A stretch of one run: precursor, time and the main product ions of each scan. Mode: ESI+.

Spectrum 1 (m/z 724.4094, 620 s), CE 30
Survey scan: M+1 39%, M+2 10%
msms = [(88.113, 100), (184.074, 3)]

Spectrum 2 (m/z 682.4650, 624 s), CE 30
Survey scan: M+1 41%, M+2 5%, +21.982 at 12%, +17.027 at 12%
msms = [(184.073, 100), (650.437, 11), (97.037, 8), (86.097, 6), (637.299, 4), (581.242, 3), (125.000, 3), (393.083, 3), (88.113, 2), (60.082, 2), (326.213, 2), (434.730, 2)]

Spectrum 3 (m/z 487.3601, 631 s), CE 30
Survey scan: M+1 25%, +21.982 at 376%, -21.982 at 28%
msms = [(487.359, 100), (97.038, 4), (88.112, 4), (146.982, 2), (367.319, 2), (120.966, 1), (201.106, 1), (201.122, 1), (341.301, 1), (346.334, 1), (89.116, 1), (468.716, 1), (259.731, 1), (349.088, 1), (140.037, 1), (301.176, 1), (67.032, 1), (91.075, 1)]

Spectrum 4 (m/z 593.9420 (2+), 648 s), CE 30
msms = [(551.895, 100), (492.882, 99), (533.885, 62), (89.060, 57), (474.872, 54), (133.086, 40), (562.347, 26), (97.036, 18), (306.919, 16), (177.112, 16), (124.075, 15), (317.912, 15), (322.913, 15), (453.351, 15), (184.073, 15), (365.932, 14), (447.845, 14), (569.901, 14), (395.316, 11), (465.861, 10), (296.088, 10), (300.910, 9), (341.303, 9), (288.907, 9), (318.919, 9), (240.875, 8), (149.641, 8), (175.921, 8)]

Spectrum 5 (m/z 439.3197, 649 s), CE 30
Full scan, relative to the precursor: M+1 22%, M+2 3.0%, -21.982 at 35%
msms = [(439.320, 100), (88.112, 2), (421.308, 2), (327.077, 1), (97.039, 1), (88.059, 1), (350.771, 1), (316.031, 1), (111.002, 1), (284.935, 1), (109.888, 1), (225.010, 1)]

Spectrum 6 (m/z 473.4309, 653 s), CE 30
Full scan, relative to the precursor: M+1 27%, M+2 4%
msms = [(88.113, 100), (97.038, 2)]

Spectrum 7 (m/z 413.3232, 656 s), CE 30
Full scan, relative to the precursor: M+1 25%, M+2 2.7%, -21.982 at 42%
msms = [(413.323, 100), (72.401, 1)]

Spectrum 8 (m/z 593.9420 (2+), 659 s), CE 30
msms = [(492.881, 100), (551.895, 94), (533.884, 56), (474.871, 48), (447.846, 23), (306.920, 22), (322.915, 20), (97.038, 17), (569.902, 12), (288.907, 11), (465.852, 10), (565.911, 9), (89.060, 9), (1062.652, 9), (300.909, 9), (97.033, 8), (170.088, 8), (523.856, 8), (318.919, 8), (361.193, 8), (1111.488, 8), (167.599, 8), (178.606, 8), (415.934, 8), (186.593, 7), (88.112, 7), (230.223, 7), (165.446, 7)]

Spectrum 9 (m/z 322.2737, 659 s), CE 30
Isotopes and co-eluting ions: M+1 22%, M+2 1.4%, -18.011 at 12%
msms = [(97.036, 100), (199.169, 86), (89.060, 68), (57.070, 62), (266.058, 57), (76.887, 46)]

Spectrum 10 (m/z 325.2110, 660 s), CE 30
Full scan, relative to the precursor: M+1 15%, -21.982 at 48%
msms = [(325.211, 100), (223.075, 4), (93.037, 4), (251.069, 3), (233.059, 3), (69.071, 3), (75.027, 2), (83.086, 2), (195.081, 2), (109.102, 2), (251.108, 2), (179.086, 1), (137.060, 1), (197.974, 1), (123.142, 1), (57.071, 1), (54.942, 1), (97.035, 1)]

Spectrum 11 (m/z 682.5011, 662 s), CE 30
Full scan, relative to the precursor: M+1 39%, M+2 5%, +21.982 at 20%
msms = [(184.073, 100), (650.468, 11), (86.097, 6), (71.906, 6), (71.911, 5), (97.037, 5)]

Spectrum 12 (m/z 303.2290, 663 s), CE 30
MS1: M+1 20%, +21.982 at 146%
msms = [(303.231, 100), (57.071, 30), (97.039, 22), (163.076, 21), (88.113, 14), (89.060, 13), (102.128, 13), (113.060, 12)]

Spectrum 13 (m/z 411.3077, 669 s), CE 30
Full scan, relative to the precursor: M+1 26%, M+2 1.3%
msms = [(411.307, 100), (97.039, 2), (380.796, 1), (116.123, 1), (324.809, 1), (136.890, 1)]

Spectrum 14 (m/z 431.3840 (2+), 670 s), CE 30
msms = [(98.984, 100), (88.113, 60), (349.210, 28), (208.953, 26), (72.842, 16), (210.951, 13), (95.086, 13), (89.116, 13), (389.233, 12), (72.846, 11), (228.194, 11), (72.837, 11), (163.149, 11), (72.850, 11), (97.101, 10), (97.035, 10), (81.070, 9), (320.917, 9), (175.148, 8), (401.261, 8), (531.244, 8), (75.000, 8), (275.508, 7), (107.086, 7), (67.993, 7), (88.979, 7), (62.265, 6), (60.094, 6)]

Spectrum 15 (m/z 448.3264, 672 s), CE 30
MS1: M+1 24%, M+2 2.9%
msms = [(88.113, 100), (71.913, 5)]

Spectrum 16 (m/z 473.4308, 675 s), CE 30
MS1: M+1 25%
msms = [(88.113, 100)]

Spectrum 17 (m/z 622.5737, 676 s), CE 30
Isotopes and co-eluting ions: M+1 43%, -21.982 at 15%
msms = [(339.286, 100), (97.039, 50), (184.073, 20), (237.280, 11), (202.932, 11), (104.013, 10)]

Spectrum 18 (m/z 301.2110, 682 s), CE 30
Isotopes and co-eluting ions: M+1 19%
msms = [(301.211, 100), (97.040, 3), (97.033, 2), (200.962, 1), (189.112, 1), (57.071, 1), (238.237, 1), (58.951, 1), (123.932, 1), (88.119, 1), (222.093, 1)]

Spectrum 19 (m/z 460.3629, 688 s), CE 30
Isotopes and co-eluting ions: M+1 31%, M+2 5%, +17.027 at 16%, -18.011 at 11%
msms = [(159.065, 100), (88.113, 71), (57.071, 70), (97.035, 62), (333.719, 40), (70.053, 39), (306.882, 38), (58.015, 36), (152.931, 36), (101.862, 35), (77.965, 34)]

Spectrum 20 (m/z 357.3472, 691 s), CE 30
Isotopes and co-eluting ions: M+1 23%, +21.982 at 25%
msms = [(62.061, 100), (357.348, 11), (57.071, 2), (129.055, 2)]

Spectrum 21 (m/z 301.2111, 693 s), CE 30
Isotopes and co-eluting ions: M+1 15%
msms = [(301.211, 100), (97.035, 10), (57.071, 4), (167.070, 3), (131.060, 3), (83.086, 3), (108.944, 3), (64.071, 3), (74.097, 3)]

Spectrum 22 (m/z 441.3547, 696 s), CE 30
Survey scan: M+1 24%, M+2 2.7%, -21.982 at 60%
msms = [(441.354, 100), (88.113, 1)]

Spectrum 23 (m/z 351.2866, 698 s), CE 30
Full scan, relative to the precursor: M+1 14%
msms = [(351.286, 100), (97.038, 11), (101.060, 8), (81.070, 5), (109.101, 5), (305.190, 4), (129.972, 4), (130.999, 4), (166.142, 3)]

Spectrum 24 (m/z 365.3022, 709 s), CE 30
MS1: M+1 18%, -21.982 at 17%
msms = [(365.302, 100), (97.037, 3), (88.113, 3), (109.101, 2), (83.086, 1), (131.939, 1), (95.086, 1), (207.194, 1), (89.060, 1), (257.056, 1), (57.895, 1)]

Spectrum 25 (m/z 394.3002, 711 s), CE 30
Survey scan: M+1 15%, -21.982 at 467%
msms = [(394.300, 100), (151.028, 5), (150.027, 4), (88.112, 4), (195.122, 3), (97.038, 3), (57.071, 2), (113.060, 2), (149.023, 2), (102.128, 2), (152.031, 2), (227.976, 2), (89.912, 1), (177.075, 1), (121.896, 1), (55.956, 1), (61.933, 1)]

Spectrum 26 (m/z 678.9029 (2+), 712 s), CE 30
msms = [(264.268, 100), (204.086, 33), (126.055, 28), (186.076, 26), (520.508, 23), (144.065, 22), (274.092, 22), (138.055, 20), (265.272, 11), (282.279, 10), (167.034, 10), (252.268, 9), (502.499, 9), (121.028, 9), (682.560, 8), (184.073, 7), (844.616, 7), (197.044, 7), (168.065, 6), (521.509, 6), (292.102, 5), (96.045, 5), (98.060, 4), (845.615, 4), (179.034, 4), (504.515, 3), (1047.688, 3), (256.081, 3)]

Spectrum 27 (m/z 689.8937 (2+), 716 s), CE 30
msms = [(264.268, 100), (568.184, 65), (550.173, 30), (314.084, 25), (265.270, 9), (1087.696, 9), (859.280, 9), (347.092, 8), (569.187, 8), (365.104, 7), (884.598, 6), (1069.655, 6), (282.279, 6), (186.076, 5), (866.590, 5), (535.341, 5), (520.507, 5), (502.495, 5), (138.055, 4), (97.037, 4), (204.087, 4), (144.064, 4), (1088.684, 4), (680.883, 3), (831.440, 3), (841.264, 3), (126.055, 3), (252.267, 3)]

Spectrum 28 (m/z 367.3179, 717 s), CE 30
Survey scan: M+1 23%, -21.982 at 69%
msms = [(367.318, 100), (88.112, 1)]

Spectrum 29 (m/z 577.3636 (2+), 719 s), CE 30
msms = [(264.268, 100), (274.092, 37), (520.508, 29), (121.028, 20), (197.044, 15), (265.272, 13), (167.034, 13), (252.268, 12), (844.607, 11), (282.278, 11), (179.034, 8), (292.103, 6), (502.497, 6), (521.510, 6), (215.054, 6), (214.071, 5), (151.039, 5), (166.049, 5), (845.610, 5), (232.081, 4), (172.060, 4), (256.082, 4), (196.060, 4), (97.035, 3), (682.551, 3), (150.054, 3), (112.040, 2), (182.044, 2)]

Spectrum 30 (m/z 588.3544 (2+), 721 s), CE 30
msms = [(264.268, 100), (365.105, 38), (656.199, 27), (314.084, 25), (347.095, 19), (638.185, 11), (265.272, 10), (97.036, 7), (884.599, 7), (282.279, 6), (579.349, 6), (460.234, 6), (502.497, 6), (657.200, 5), (844.607, 4), (520.509, 3), (612.208, 3), (736.024, 3), (555.948, 3), (252.268, 3), (197.081, 3), (226.070, 3), (1117.487, 3), (563.916, 3), (366.106, 2), (274.091, 2), (296.073, 2), (252.087, 2)]

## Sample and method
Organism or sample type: Mus musculus
Mass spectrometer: Thermo Q Exactive Plus Orbitrap
Material: Neuro2A cells
Time: 48 hours after transfection
Method: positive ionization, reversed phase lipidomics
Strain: N2A Piezo1 knockout cell line
Run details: chromatography: Reversed phase; Agilent InfinityLab Poroshell 120 EC-C18 (100 x 3mm,2.7um)
Title: Analysis of lipid profiles of N2A-Pz1-KO cells expressing tdTOMATO-vector (mock), TMEM120A, or TMEM120B
Accession: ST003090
